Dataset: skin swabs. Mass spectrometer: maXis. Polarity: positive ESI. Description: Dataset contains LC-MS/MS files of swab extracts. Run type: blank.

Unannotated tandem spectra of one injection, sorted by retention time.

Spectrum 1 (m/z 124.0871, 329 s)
98.960 12
107.058 14
124.086 100

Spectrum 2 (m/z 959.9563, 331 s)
228.120 69
311.956 21
320.918 29
428.661 33
448.236 31
511.204 34
625.042 38
630.606 22
719.962 22
748.007 18
776.522 23
782.687 24
894.905 26
959.968 100

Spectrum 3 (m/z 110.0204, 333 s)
78.000 20
88.510 15
89.009 21
89.507 37
90.507 16
98.511 100
110.018 31

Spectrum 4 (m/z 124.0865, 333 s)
123.044 10
124.050 9
124.087 100

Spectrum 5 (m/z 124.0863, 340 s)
113.983 29
124.088 100

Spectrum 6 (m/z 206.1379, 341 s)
76.080 14
96.923 9
102.055 10
103.078 11
120.986 10
170.115 8
188.125 7
206.141 100

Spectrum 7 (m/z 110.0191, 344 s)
87.004 100
90.005 75
99.016 87
110.019 67

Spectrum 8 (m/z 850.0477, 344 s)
186.085 25
188.116 27
216.948 22
320.983 17
326.842 21
340.755 29
348.975 26
507.242 16
591.992 22
663.012 26
707.861 18
713.025 15
786.009 26
807.996 100

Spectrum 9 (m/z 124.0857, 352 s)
111.037 12
124.087 100

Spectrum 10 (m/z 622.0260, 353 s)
168.034 7
185.952 8
228.117 12
247.936 6
248.923 6
287.953 6
288.068 6
289.957 9
373.979 8
374.710 5
395.959 6
494.016 7
540.027 6
622.034 100

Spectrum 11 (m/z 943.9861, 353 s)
228.120 53
325.135 19
370.716 24
371.163 24
390.864 21
458.869 19
467.884 20
565.059 31
566.920 22
742.360 28
796.692 22
828.633 16
893.622 22
943.983 100

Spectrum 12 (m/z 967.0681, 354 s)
170.082 17
183.147 13
339.937 14
483.116 12
558.872 11
782.890 10
865.997 11
884.944 12
901.719 14
922.005 100
922.115 10
923.024 15
945.068 11
946.913 14

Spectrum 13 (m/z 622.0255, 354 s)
228.129 4
331.956 7
333.954 5
371.968 5
373.976 5
414.713 8
415.278 11
475.999 6
477.943 8
481.094 5
540.011 11
565.368 6
577.034 6
622.035 100

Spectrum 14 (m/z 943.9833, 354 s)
177.053 61
365.044 53
442.848 40
542.284 31
665.653 32
671.412 30
677.334 32
707.758 21
801.434 39
883.912 24
886.899 38
918.012 27
933.093 71
940.440 100

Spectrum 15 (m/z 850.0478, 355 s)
256.970 27
377.184 47
386.945 38
480.268 34
523.967 26
526.096 25
642.224 26
675.978 65
733.059 24
772.530 25
788.954 22
808.002 100
809.014 63
810.727 34

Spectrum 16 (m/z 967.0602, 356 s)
389.191 10
418.960 9
446.029 8
450.980 8
547.936 17
589.734 8
790.000 15
790.966 8
845.950 12
846.776 11
921.853 15
922.017 100
923.009 20
924.041 8

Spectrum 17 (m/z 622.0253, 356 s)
83.034 12
224.912 7
225.947 7
228.919 11
259.161 9
331.955 9
332.932 9
407.190 7
413.962 10
455.987 8
498.008 8
564.567 8
579.053 10
622.030 100

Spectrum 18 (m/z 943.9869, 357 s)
249.092 10
265.987 23
308.761 17
321.852 23
321.999 16
416.666 18
553.385 19
589.357 8
590.611 5
703.951 12
719.916 23
774.491 15
897.007 15
944.001 100

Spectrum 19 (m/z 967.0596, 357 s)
214.953 15
228.124 16
285.102 16
354.759 13
474.800 15
475.128 20
546.826 19
651.050 17
669.736 15
670.564 15
716.293 18
921.903 13
922.015 100
923.015 30

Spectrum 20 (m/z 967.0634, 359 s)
228.123 18
228.917 16
271.036 14
296.126 17
309.965 21
335.234 21
358.971 15
545.031 17
563.968 22
620.855 24
698.668 14
790.002 19
922.030 100
923.025 39

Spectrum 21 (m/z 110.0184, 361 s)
80.878 9
87.001 7
95.116 13
99.014 100
110.019 49

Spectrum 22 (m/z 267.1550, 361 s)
157.958 3
267.156 100

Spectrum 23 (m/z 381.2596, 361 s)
173.015 20
208.894 15
255.114 14
276.973 14
343.211 16
381.264 100

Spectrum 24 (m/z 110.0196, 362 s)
76.999 100
97.001 11
99.027 76

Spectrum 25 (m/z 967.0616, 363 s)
234.009 16
353.112 14
398.063 17
526.581 14
545.954 17
679.572 20
705.525 15
803.048 19
862.515 25
902.756 18
903.928 17
922.006 100
922.077 15
923.005 49

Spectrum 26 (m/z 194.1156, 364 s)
135.065 1
141.011 6
153.054 9
168.946 10
170.940 14
194.119 100

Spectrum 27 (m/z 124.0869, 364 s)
116.974 21
124.089 100

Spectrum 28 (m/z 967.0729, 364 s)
267.151 10
341.930 10
345.198 14
420.061 13
461.711 15
599.977 11
626.567 10
703.993 11
790.022 15
848.937 13
922.012 100
922.997 21
924.013 9
927.724 10

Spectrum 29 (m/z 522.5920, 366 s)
80.949 12
228.117 10
229.122 11
258.954 15
270.321 18
299.358 15
431.198 10
440.948 19
458.159 17
479.492 11
498.515 20
520.526 9
520.582 12
522.597 100

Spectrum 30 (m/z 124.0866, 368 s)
95.062 17
113.964 18
124.087 100
